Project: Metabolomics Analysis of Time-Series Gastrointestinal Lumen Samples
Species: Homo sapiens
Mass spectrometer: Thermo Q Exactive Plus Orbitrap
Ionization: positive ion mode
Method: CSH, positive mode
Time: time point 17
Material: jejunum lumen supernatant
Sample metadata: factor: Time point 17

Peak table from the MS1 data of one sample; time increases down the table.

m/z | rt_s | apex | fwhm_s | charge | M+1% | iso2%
588.261 | 137 | 1.1e5 | 2 | - | - | -
360.364 | 138 | 5.0e5 | 3 | 1 | 33 | -
135.102 | 138 | 5.9e5 | 8 | - | - | -
239.150 | 138 | 1.3e5 | 3 | - | - | -
214.146 | 138 | 5.0e5 | 8 | 1 | 11 | -
198.195 | 139 | 1.2e5 | 25 | - | - | -
432.370 | 139 | 2.0e5 | 4 | - | - | -
214.113 | 140 | 1.1e5 | 2 | - | - | -
403.355 | 141 | 3.1e5 | 3 | 1 | 29 | -
358.369 | 141 | 1.2e5 | 3 | - | - | -
464.324 | 142 | 3.0e5 | 4 | 1 | 29 | -
214.037 | 142 | 2.7e5 | 4 | - | - | -
135.102 | 142 | 5.7e5 | 5 | - | - | -
469.279 | 142 | 2.1e5 | 4 | - | - | -
460.271 | 142 | 1.4e5 | 13 | - | - | -
470.282 | 142 | 1.1e5 | 1 | - | - | -
492.355 | 143 | 5.5e5 | 3 | 1 | 27 | -
214.148 | 143 | 5.4e5 | 6 | - | - | -
214.068 | 143 | 1.3e5 | 6 | - | - | -
672.424 | 143 | 2.0e5 | 4 | 1 | 42 | -
214.031 | 144 | 4.3e5 | 5 | - | - | -
198.177 | 144 | 2.6e5 | 7 | - | - | -
326.307 | 144 | 2.5e5 | 4 | - | - | -
226.952 | 144 | 5.1e5 | 18 | - | - | -
236.168 | 144 | 4.5e5 | 3 | - | - | -
220.935 | 144 | 3.8e5 | 17 | - | - | -
256.264 | 144 | 2.7e5 | 3 | - | - | -
216.924 | 144 | 2.1e5 | 16 | - | - | -
403.140 | 144 | 1.8e5 | 3 | - | - | -
152.948 | 144 | 1.3e5 | 7 | - | - | -
140.069 | 144 | 1.1e5 | 3 | - | - | -
214.113 | 144 | 1.4e5 | 13 | - | - | -
420.333 | 144 | 1.2e5 | 2 | - | - | -
158.965 | 144 | 1.1e5 | 13 | - | - | -
428.375 | 145 | 6.7e5 | 4 | 1 | 30 | -
214.034 | 145 | 5.2e5 | 10 | - | - | -
346.882 | 146 | 1.6e5 | 16 | - | - | -
369.385 | 146 | 1.6e5 | 3 | - | - | -
135.102 | 147 | 5.9e5 | 4 | - | - | -
626.429 | 147 | 3.2e5 | 4 | 1 | 35 | -
356.911 | 147 | 2.5e5 | 16 | - | - | -
385.381 | 148 | 2.2e5 | 5 | 1 | 14 | -
424.898 | 148 | 1.5e5 | 10 | - | - | -
504.391 | 149 | 1.2e5 | 3 | - | - | -
552.405 | 149 | 1.4e5 | 4 | - | - | -
252.047 | 149 | 1.2e5 | 4 | - | - | -
362.928 | 149 | 1.4e5 | 12 | - | - | -
288.923 | 150 | 6.1e5 | 17 | - | - | -
214.149 | 150 | 5.0e5 | 6 | - | - | -
393.322 | 151 | 6.6e5 | 3 | 1 | 28 | -
278.894 | 151 | 2.5e5 | 17 | - | - | -
403.283 | 151 | 1.2e5 | 2 | - | - | -
398.899 | 151 | 1.2e5 | 8 | - | - | -
676.457 | 151 | 1.2e5 | 6 | 1 | 25 | -
135.102 | 152 | 5.7e5 | 5 | - | - | -
369.242 | 152 | 1.5e5 | 3 | - | - | -
683.546 | 152 | 5.0e5 | 3 | 1 | 41 | -
313.275 | 152 | 3.5e5 | 4 | 1 | 22 | -
713.613 | 152 | 2.3e5 | 2 | - | - | -
124.087 | 152 | 1.2e5 | 32 | - | - | -
312.364 | 152 | 1.1e5 | 3 | - | - | -
331.286 | 153 | 5.1e5 | 3 | - | - | -
483.226 | 153 | 3.9e5 | 3 | 1 | 27 | -
415.238 | 153 | 3.6e5 | 3 | 1 | 26 | -
686.577 | 153 | 1.9e5 | 3 | 1 | 38 | -
388.344 | 153 | 1.8e5 | 4 | - | - | -
473.197 | 153 | 1.2e5 | 3 | - | - | -
538.390 | 153 | 1.1e5 | 5 | - | - | -
690.536 | 153 | 2.7e5 | 3 | - | - | -
196.180 | 153 | 1.7e5 | 27 | - | - | -
139.124 | 154 | 5.6e5 | 30 | - | - | -
198.179 | 154 | 2.6e5 | 6 | - | - | -
571.159 | 154 | 1.6e5 | 5 | 1 | 22 | -
214.068 | 154 | 1.5e5 | 7 | - | - | -
213.229 | 154 | 1.2e5 | 8 | - | - | -
346.275 | 155 | 7.1e5 | 3 | 1 | 21 | -
441.201 | 155 | 5.1e5 | 4 | 1 | 26 | -
236.169 | 155 | 3.4e5 | 6 | - | - | -
543.352 | 155 | 1.8e5 | 2 | - | - | -
159.027 | 155 | 1.1e5 | 25 | - | - | -
367.196 | 155 | 3.0e5 | 3 | 1 | 24 | -
214.071 | 155 | 2.3e5 | 7 | - | - | -
503.171 | 155 | 2.1e5 | 4 | - | - | -
509.188 | 155 | 2.1e5 | 4 | 1 | 18 | -
431.172 | 155 | 1.9e5 | 3 | - | - | -
198.197 | 155 | 1.5e5 | 41 | - | - | -
499.160 | 155 | 1.2e5 | 3 | - | - | -
723.436 | 155 | 1.2e5 | 2 | - | - | -
435.183 | 155 | 3.1e5 | 3 | 1 | 28 | -
682.366 | 155 | 1.2e5 | 2 | - | - | -
492.406 | 155 | 1.1e5 | 6 | - | - | -
404.296 | 156 | 1.8e5 | 3 | 1 | 31 | -
577.176 | 156 | 1.4e5 | 4 | - | - | -
639.147 | 156 | 1.3e5 | 4 | - | - | -
282.280 | 156 | 2.0e5 | 4 | 1 | 16 | -
214.150 | 157 | 4.4e5 | 6 | - | - | -
466.331 | 157 | 4.1e5 | 4 | 1 | 27 | -
354.338 | 157 | 2.3e5 | 3 | 1 | 15 | -
399.396 | 157 | 2.2e5 | 3 | 1 | 15 | -
139.124 | 157 | 5.9e5 | 7 | - | - | -
135.102 | 158 | 6.1e5 | 9 | - | - | -
252.047 | 158 | 1.1e5 | 4 | - | - | -
430.391 | 159 | 3.7e5 | 4 | 1 | 34 | -
356.911 | 159 | 2.5e5 | 6 | - | - | -
152.948 | 159 | 1.1e5 | 6 | - | - | -
439.316 | 159 | 4.4e5 | 3 | 1 | 29 | -
346.882 | 159 | 1.4e5 | 6 | - | - | -
143.155 | 159 | 1.1e5 | 16 | - | - | -
270.280 | 160 | 1.6e5 | 3 | - | - | -
142.004 | 160 | 3.0e5 | 26 | - | - | -
214.113 | 160 | 1.1e5 | 3 | - | - | -
214.035 | 160 | 5.6e5 | 7 | - | - | -
278.894 | 160 | 2.1e5 | 6 | - | - | -
695.395 | 161 | 2.9e5 | 3 | 1 | 41 | -
167.155 | 161 | 1.6e5 | 58 | - | - | -
424.898 | 161 | 1.1e5 | 6 | - | - | -
674.466 | 161 | 7.2e5 | 3 | 1 | 43 | 11
702.497 | 161 | 5.7e5 | 3 | 1 | 46 | -
288.923 | 161 | 5.5e5 | 7 | - | - | -
331.286 | 161 | 3.2e5 | 3 | - | - | -
369.242 | 161 | 2.3e5 | 3 | - | - | -
683.546 | 161 | 2.3e5 | 2 | - | - | -
348.312 | 161 | 1.7e5 | 2 | - | - | -
483.226 | 161 | 1.7e5 | 2 | - | - | -
362.928 | 161 | 1.4e5 | 6 | - | - | -
313.275 | 161 | 1.2e5 | 3 | - | - | -
415.238 | 161 | 1.2e5 | 2 | - | - | -
214.144 | 162 | 2.6e5 | 8 | - | - | -
413.268 | 162 | 2.0e5 | 18 | 1 | 15 | -
421.255 | 162 | 1.3e5 | 3 | - | - | -
158.965 | 162 | 1.1e5 | 7 | - | - | -
538.389 | 162 | 2.9e5 | 4 | 1 | 38 | -
214.032 | 163 | 5.6e5 | 5 | - | - | -
717.548 | 163 | 2.2e5 | 2 | 1 | 43 | -
214.113 | 163 | 1.5e5 | 3 | - | - | -
339.291 | 164 | 5.9e5 | 3 | 1 | 26 | -
374.328 | 164 | 4.6e5 | 3 | 1 | 24 | -
322.275 | 164 | 3.8e5 | 4 | - | - | -
735.577 | 164 | 2.8e5 | 3 | - | - | -
265.254 | 164 | 2.4e5 | 3 | - | - | -
395.257 | 164 | 1.1e5 | 5 | - | - | -
766.642 | 164 | 3.8e5 | 3 | 1 | 44 | -
738.609 | 164 | 2.7e5 | 2 | 1 | 66 | -
441.254 | 164 | 1.7e5 | 5 | 1 | 19 | -
699.489 | 164 | 1.5e5 | 3 | 1 | 35 | -
447.271 | 164 | 1.4e5 | 3 | - | - | -
628.502 | 164 | 1.2e5 | 2 | - | - | -
349.213 | 165 | 8.0e5 | 4 | 1 | 24 | -
236.168 | 165 | 5.8e5 | 4 | - | - | -
140.069 | 165 | 3.0e5 | 4 | - | - | -
1107.846 | 165 | 1.8e5 | 2 | - | - | -
675.436 | 165 | 1.1e5 | 3 | - | - | -
343.196 | 165 | 3.0e5 | 4 | 1 | 26 | -
759.538 | 165 | 2.6e5 | 3 | 1 | 47 | -
765.616 | 165 | 2.3e5 | 3 | - | - | -
485.188 | 165 | 1.7e5 | 4 | - | - | -
669.420 | 165 | 1.5e5 | 3 | 1 | 24 | -
214.064 | 165 | 1.3e5 | 3 | - | - | -
736.580 | 165 | 1.3e5 | 3 | - | - | -
767.477 | 165 | 1.2e5 | 3 | 1 | 58 | -
417.200 | 166 | 5.7e5 | 4 | 1 | 28 | -
411.183 | 166 | 3.1e5 | 5 | - | - | -
479.171 | 166 | 2.1e5 | 5 | - | - | -
349.275 | 166 | 2.1e5 | 4 | - | - | -
779.636 | 166 | 1.4e5 | 3 | 1 | 51 | -
737.407 | 166 | 1.3e5 | 3 | - | - | -
553.176 | 166 | 1.2e5 | 3 | - | - | -
359.328 | 166 | 1.1e5 | 6 | - | - | -
427.156 | 166 | 1.1e5 | 4 | - | - | -
547.159 | 166 | 1.7e5 | 5 | - | - | -
540.449 | 167 | 1.3e5 | 3 | - | - | -
131.163 | 167 | 2.9e5 | 64 | - | - | -
142.004 | 167 | 2.9e5 | 3 | - | - | -
135.102 | 167 | 5.3e5 | 7 | - | - | -
414.323 | 167 | 3.8e5 | 4 | 1 | 25 | -
442.354 | 167 | 2.2e5 | 5 | 1 | 27 | -
496.422 | 167 | 1.4e5 | 3 | - | - | -
457.331 | 167 | 1.4e5 | 3 | - | - | -
419.278 | 168 | 8.0e5 | 5 | 1 | 32 | -
288.923 | 168 | 4.6e5 | 4 | - | - | -
435.252 | 168 | 1.8e5 | 3 | - | - | -
346.882 | 168 | 1.1e5 | 2 | - | - | -
356.911 | 168 | 2.2e5 | 3 | - | - | -
278.894 | 168 | 1.9e5 | 3 | - | - | -
418.312 | 168 | 1.4e5 | 3 | 1 | 37 | -
362.928 | 168 | 1.4e5 | 3 | - | - | -
252.047 | 168 | 1.1e5 | 2 | - | - | -
220.935 | 169 | 2.6e5 | 4 | - | - | -
452.396 | 169 | 1.6e5 | 3 | - | - | -
430.915 | 169 | 1.1e5 | 2 | - | - | -
214.116 | 169 | 1.2e5 | 6 | - | - | -
210.059 | 170 | 1.1e5 | 7 | - | - | -
523.159 | 170 | 1.7e5 | 5 | - | - | -
585.273 | 170 | 1.5e5 | 2 | 1 | 44 | -
408.370 | 170 | 1.3e5 | 2 | - | - | -
364.343 | 171 | 1.3e5 | 3 | - | - | -
302.307 | 171 | 1.1e5 | 6 | - | - | -
138.128 | 171 | 1.1e5 | 6 | - | - | -
471.345 | 171 | 7.5e5 | 2 | 1 | 23 | -
387.183 | 171 | 4.2e5 | 3 | 1 | 32 | -
